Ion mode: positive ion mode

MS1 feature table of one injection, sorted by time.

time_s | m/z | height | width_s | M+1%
2967 | 960.661 | 8.9e3 | 31 | -
2968 | 1118.791 | 7.6e3 | 13 | -
2968 | 1123.460 | 5.8e3 | 10 | -
2970 | 1139.695 | 1.2e4 | 16 | -
2970 | 1121.733 | 9.8e3 | 28 | -
2971 | 382.029 | 3.8e4 | 90 | -
2971 | 487.301 | 3.1e4 | 11 | -
2971 | 1011.507 | 2.5e4 | 14 | -
2971 | 403.242 | 1.6e4 | 8 | -
2971 | 117.589 | 1.6e4 | 32 | -
2971 | 201.614 | 1.3e4 | 8 | -
2971 | 1127.691 | 1.2e4 | 52 | -
2971 | 810.956 | 1.1e4 | 28 | -
2971 | 1200.764 | 1.0e4 | 54 | -
2973 | 827.440 | 3.6e4 | 9 | 43
2973 | 441.188 | 3.4e4 | 8 | -
2973 | 309.997 | 3.2e4 | 16 | -
2973 | 473.285 | 1.7e4 | 8 | -
2973 | 703.213 | 1.5e4 | 43 | -
2973 | 1067.644 | 1.3e4 | 26 | -
2973 | 1119.766 | 1.2e4 | 18 | -
2973 | 425.202 | 1.1e4 | 11 | -
2973 | 1104.708 | 9.9e3 | 19 | -
2973 | 1101.511 | 5.4e3 | 13 | -
2974 | 377.046 | 1.5e4 | 31 | -
2974 | 201.617 | 1.4e4 | 6 | -
2974 | 311.994 | 1.1e4 | 31 | -
2974 | 304.645 | 9.7e3 | 35 | -
2974 | 189.019 | 8.7e3 | 14 | -
2974 | 405.196 | 8.1e3 | 25 | -
2974 | 378.049 | 8.0e3 | 11 | -
2976 | 1102.615 | 1.0e4 | 41 | -
2976 | 628.172 | 7.5e3 | 36 | -
2978 | 1124.721 | 3.9e4 | 16 | -
2978 | 308.000 | 3.6e4 | 28 | -
2979 | 644.495 | 3.6e4 | 14 | -
2979 | 562.362 | 1.1e4 | 31 | -
2981 | 981.472 | 1.7e4 | 13 | -
2981 | 810.844 | 8.2e3 | 10 | -
2981 | 696.349 | 7.5e3 | 13 | -
2983 | 309.997 | 2.4e4 | 10 | -
2986 | 235.165 | 3.3e4 | 29 | -
2986 | 236.182 | 3.1e4 | 31 | -
2986 | 1043.655 | 1.7e4 | 53 | -
2986 | 495.098 | 5.9e3 | 17 | -
2988 | 309.997 | 2.8e4 | 15 | -
2988 | 541.281 | 1.9e4 | 28 | -
2988 | 376.021 | 1.9e4 | 19 | -
2988 | 363.181 | 1.5e4 | 52 | -
2988 | 555.175 | 1.4e4 | 43 | -
2988 | 540.592 | 8.4e3 | 12 | -
2989 | 600.468 | 2.7e4 | 17 | -
2989 | 1219.779 | 2.0e4 | 108 | -
2989 | 506.254 | 1.8e4 | 8 | -
2989 | 117.589 | 1.6e4 | 41 | -
2991 | 1060.682 | 1.5e4 | 22 | -
2993 | 764.515 | 2.4e4 | 24 | 66
2993 | 430.371 | 2.1e4 | 43 | -
2993 | 1495.747 | 1.8e4 | 65 | -
2993 | 1101.613 | 1.5e4 | 24 | -
2994 | 336.326 | 3.4e4 | 14 | -
2994 | 188.020 | 2.9e4 | 10 | -
2994 | 780.575 | 9.8e3 | 7 | -
2994 | 562.363 | 9.6e3 | 34 | -
2994 | 235.167 | 7.2e3 | 17 | -
2996 | 747.505 | 3.3e4 | 25 | -
2996 | 1184.167 | 2.3e4 | 24 | -
2996 | 551.853 | 2.0e4 | 10 | -
2996 | 765.497 | 1.7e4 | 25 | -
2996 | 189.018 | 1.7e4 | 39 | -
2996 | 785.459 | 1.6e4 | 14 | -
2996 | 117.591 | 7.9e3 | 46 | -
2998 | 764.493 | 2.0e4 | 32 | -
2998 | 1121.640 | 1.7e4 | 14 | -
2998 | 1140.700 | 1.0e4 | 12 | -
2998 | 311.995 | 9.5e3 | 10 | -
2998 | 981.475 | 7.7e3 | 17 | -
2998 | 628.209 | 7.3e3 | 43 | -
2999 | 1125.724 | 1.7e4 | 19 | -
2999 | 850.252 | 1.4e4 | 35 | -
2999 | 376.051 | 9.4e3 | 63 | -
2999 | 1106.609 | 7.1e3 | 10 | -
3001 | 1355.779 | 2.7e4 | 27 | 81
3001 | 380.040 | 2.6e4 | 8 | -
3001 | 376.022 | 2.6e4 | 20 | -
3001 | 748.508 | 2.2e4 | 25 | -
3001 | 363.181 | 2.0e4 | 101 | -
3001 | 378.018 | 2.0e4 | 27 | -
3001 | 463.130 | 1.7e4 | 44 | -
3003 | 1125.611 | 2.2e4 | 55 | 37
3003 | 1183.665 | 1.4e4 | 9 | -
3005 | 117.589 | 1.3e4 | 58 | -
3005 | 765.505 | 1.0e4 | 10 | -
3006 | 1043.655 | 1.7e4 | 36 | -
3008 | 570.458 | 9.7e3 | 10 | -
3010 | 630.191 | 1.7e4 | 113 | -
3010 | 780.515 | 1.6e4 | 55 | -
3010 | 117.589 | 1.5e4 | 73 | -
3010 | 470.357 | 1.3e4 | 43 | -
3010 | 780.538 | 1.1e4 | 28 | -
